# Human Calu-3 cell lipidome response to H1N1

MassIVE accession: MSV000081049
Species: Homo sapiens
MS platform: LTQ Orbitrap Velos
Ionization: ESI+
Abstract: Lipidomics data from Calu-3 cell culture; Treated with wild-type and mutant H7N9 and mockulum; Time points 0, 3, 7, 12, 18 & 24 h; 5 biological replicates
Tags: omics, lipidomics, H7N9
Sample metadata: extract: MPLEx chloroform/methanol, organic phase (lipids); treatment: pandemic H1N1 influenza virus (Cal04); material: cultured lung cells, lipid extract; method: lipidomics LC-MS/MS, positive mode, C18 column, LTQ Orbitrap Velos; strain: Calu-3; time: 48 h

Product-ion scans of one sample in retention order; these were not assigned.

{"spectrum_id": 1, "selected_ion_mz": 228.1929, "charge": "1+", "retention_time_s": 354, "mz_array": [211.1461, 193.0631, 175.0999, 210.1434], "intensity_array": [100, 76, 28, 25]}

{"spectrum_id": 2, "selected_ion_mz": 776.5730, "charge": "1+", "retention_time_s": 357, "mz_array": [591.5894, 758.6595, 759.5916, 772.5148, 746.6006, 642.3978, 465.2742, 646.9615, 572.1080, 636.7792], "intensity_array": [100, 24, 12, 8, 7, 6, 6, 5, 5, 5]}

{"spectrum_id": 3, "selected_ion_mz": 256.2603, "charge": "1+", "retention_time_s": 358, "mz_array": [238.2175, 239.1581, 198.2442, 224.2004, 203.2166, 220.2229, 214.9395, 171.1810, 159.1882, 174.9211], "intensity_array": [100, 77, 15, 14, 12, 12, 11, 11, 9, 8]}

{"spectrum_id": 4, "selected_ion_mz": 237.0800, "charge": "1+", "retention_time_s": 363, "mz_array": [195.0332, 116.9665, 134.9767, 227.9220, 219.0771, 237.0783, 152.9870], "intensity_array": [100, 93, 12, 5, 5, 4, 3]}

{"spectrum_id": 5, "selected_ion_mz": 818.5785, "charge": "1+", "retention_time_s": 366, "mz_array": [633.5931, 731.5698, 800.1050, 800.7235, 783.4156, 774.4988, 787.4259, 771.0225, 801.5460, 782.3121], "intensity_array": [100, 20, 8, 7, 5, 5, 5, 4, 4, 4]}

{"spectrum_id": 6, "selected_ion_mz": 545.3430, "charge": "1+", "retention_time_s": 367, "mz_array": [527.3309, 528.2665, 536.8309, 500.9092, 469.8221, 486.8561, 510.0533, 485.1762, 523.1025, 431.3585], "intensity_array": [100, 57, 47, 39, 33, 21, 21, 20, 16, 16]}

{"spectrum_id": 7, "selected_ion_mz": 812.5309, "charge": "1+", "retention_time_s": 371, "mz_array": [627.5548, 725.4783, 207.8594, 605.6450, 714.5634, 645.6414, 795.2787, 794.2363, 688.6741], "intensity_array": [100, 69, 63, 55, 42, 12, 5, 4, 3]}

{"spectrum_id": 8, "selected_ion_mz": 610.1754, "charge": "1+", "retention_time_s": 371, "mz_array": [355.0649, 285.0053, 221.0809, 299.0573, 149.0426, 239.0918, 281.0468, 400.9789, 415.0317, 418.9889], "intensity_array": [100, 34, 30, 21, 20, 14, 14, 13, 9, 8]}

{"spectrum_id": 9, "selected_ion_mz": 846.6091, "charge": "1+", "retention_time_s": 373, "mz_array": [661.5839, 564.2958, 562.3579, 748.5850, 603.8152, 675.9247, 828.3937, 679.4423], "intensity_array": [100, 14, 12, 5, 5, 4, 4, 4]}

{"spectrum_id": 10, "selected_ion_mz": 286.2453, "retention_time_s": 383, "mz_array": [177.0649, 97.0035], "intensity_array": [100, 3]}

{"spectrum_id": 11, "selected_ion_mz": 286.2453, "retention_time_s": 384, "mz_array": [269.1243, 268.1147, 226.1612, 176.9932, 230.1243, 228.1248, 225.0209, 229.1288, 187.2097, 254.2271], "intensity_array": [100, 33, 27, 19, 15, 9, 6, 6, 5, 5]}

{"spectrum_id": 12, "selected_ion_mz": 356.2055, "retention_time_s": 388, "mz_array": [286.1276, 250.1513, 152.1049, 127.0848, 316.8538, 204.0505, 238.1514, 168.0743, 211.0934, 206.1624], "intensity_array": [100, 60, 24, 18, 12, 9, 8, 8, 6, 5]}

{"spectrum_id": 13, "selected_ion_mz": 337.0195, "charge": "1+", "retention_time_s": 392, "mz_array": [319.2495, 277.0227, 239.0900, 279.1299, 295.2640, 320.2095, 305.1272, 318.2837, 163.0720, 159.1317], "intensity_array": [100, 29, 28, 27, 24, 21, 18, 15, 14, 14]}

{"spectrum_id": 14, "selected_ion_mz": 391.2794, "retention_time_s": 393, "mz_array": [149.0212, 211.0719, 167.0314], "intensity_array": [100, 12, 11]}

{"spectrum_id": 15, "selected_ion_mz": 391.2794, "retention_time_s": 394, "mz_array": [279.0511, 148.9115, 261.0514, 113.0407, 166.9012, 374.1732, 71.0968, 373.2181], "intensity_array": [100, 82, 25, 22, 18, 10, 6, 4]}

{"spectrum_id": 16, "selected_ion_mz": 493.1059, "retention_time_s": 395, "mz_array": [475.1699, 448.8746, 451.3035, 435.3608, 408.1990, 457.2721, 461.3997, 433.1473, 449.9278, 476.0959], "intensity_array": [100, 27, 21, 20, 20, 20, 18, 16, 13, 11]}

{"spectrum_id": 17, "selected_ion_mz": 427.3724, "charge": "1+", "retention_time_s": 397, "mz_array": [111.0425, 129.0527, 101.0584, 147.0623, 269.2068], "intensity_array": [100, 67, 52, 6, 4]}

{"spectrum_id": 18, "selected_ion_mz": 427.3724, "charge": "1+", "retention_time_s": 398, "mz_array": [269.1208, 287.1626, 128.9610, 410.1848, 409.1085], "intensity_array": [100, 23, 14, 9, 4]}

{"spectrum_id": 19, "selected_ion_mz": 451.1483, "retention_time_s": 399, "mz_array": [395.0673, 387.1669, 433.2390, 391.1037, 394.0996, 434.2916, 407.1625, 415.2136, 419.2113, 388.0507], "intensity_array": [100, 53, 46, 14, 14, 8, 5, 4, 3, 3]}

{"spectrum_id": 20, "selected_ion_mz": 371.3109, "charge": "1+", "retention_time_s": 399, "mz_array": [195.0333, 111.0427, 129.0529, 268.2600, 101.0585, 116.9664, 285.0062, 138.9911, 361.9573, 147.0639], "intensity_array": [100, 71, 57, 45, 35, 22, 14, 13, 12, 9]}

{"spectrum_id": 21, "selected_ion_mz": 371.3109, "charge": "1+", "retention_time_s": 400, "mz_array": [259.1286, 241.0815, 355.1198, 128.9710, 147.0495, 268.2834, 353.1957, 354.1686, 329.0334, 111.0518], "intensity_array": [100, 31, 27, 25, 19, 11, 7, 5, 4, 3]}

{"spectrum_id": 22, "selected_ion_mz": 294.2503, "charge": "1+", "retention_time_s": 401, "mz_array": [154.0953, 294.2502, 195.1463, 224.1725, 142.0956, 277.0737, 113.0694], "intensity_array": [100, 99, 47, 43, 13, 4, 4]}

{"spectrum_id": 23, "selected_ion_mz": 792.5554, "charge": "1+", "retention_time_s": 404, "mz_array": [607.6844, 605.6790, 774.4575, 606.6241, 783.5309, 770.6740, 592.1042, 666.5651, 694.7389, 659.4485], "intensity_array": [100, 21, 14, 13, 10, 9, 5, 5, 5, 5]}

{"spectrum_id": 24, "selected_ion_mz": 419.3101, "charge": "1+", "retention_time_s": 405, "mz_array": [275.1743, 127.0917, 293.1476, 401.2388, 148.9731, 402.2183, 71.1015, 384.3701, 272.7657, 375.2455], "intensity_array": [100, 58, 52, 24, 24, 17, 7, 5, 4, 4]}

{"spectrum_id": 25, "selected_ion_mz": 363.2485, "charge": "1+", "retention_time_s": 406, "mz_array": [247.0211, 99.0715, 345.3521, 265.1688, 148.9742, 346.1306, 303.1558, 344.6945, 327.1512], "intensity_array": [100, 28, 21, 19, 17, 10, 4, 4, 3]}

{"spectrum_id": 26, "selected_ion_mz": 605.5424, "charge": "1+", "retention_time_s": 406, "mz_array": [95.0843, 109.0997, 97.0998, 121.0995, 135.1149, 111.1152, 123.1150, 605.5357, 93.0686, 107.0842], "intensity_array": [100, 79, 43, 38, 32, 26, 22, 21, 17, 15]}

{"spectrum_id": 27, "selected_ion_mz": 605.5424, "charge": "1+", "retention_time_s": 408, "mz_array": [547.3774, 587.6131, 267.2644, 586.8024, 588.5096, 562.0121, 560.8563, 265.3310, 507.3047, 546.3795], "intensity_array": [100, 65, 44, 38, 36, 30, 21, 20, 19, 17]}

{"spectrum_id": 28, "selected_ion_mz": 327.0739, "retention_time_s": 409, "mz_array": [250.9442, 309.1982, 267.0075, 228.1595, 310.1804, 175.0567, 269.0836, 283.3040], "intensity_array": [100, 23, 7, 6, 4, 4, 4, 3]}

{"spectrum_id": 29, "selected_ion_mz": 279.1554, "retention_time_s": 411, "mz_array": [205.0591, 261.1687, 148.9868, 167.0205, 243.1627, 251.1546, 209.1366, 219.0197, 262.1156, 221.1318], "intensity_array": [100, 72, 26, 19, 14, 11, 7, 6, 6, 6]}

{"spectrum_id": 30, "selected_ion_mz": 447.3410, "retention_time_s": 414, "mz_array": [289.1412, 307.2501, 141.1037, 431.1648, 429.2894, 387.0506, 148.9984, 436.1503, 360.7823, 402.1952], "intensity_array": [100, 59, 44, 39, 28, 19, 13, 12, 10, 7]}
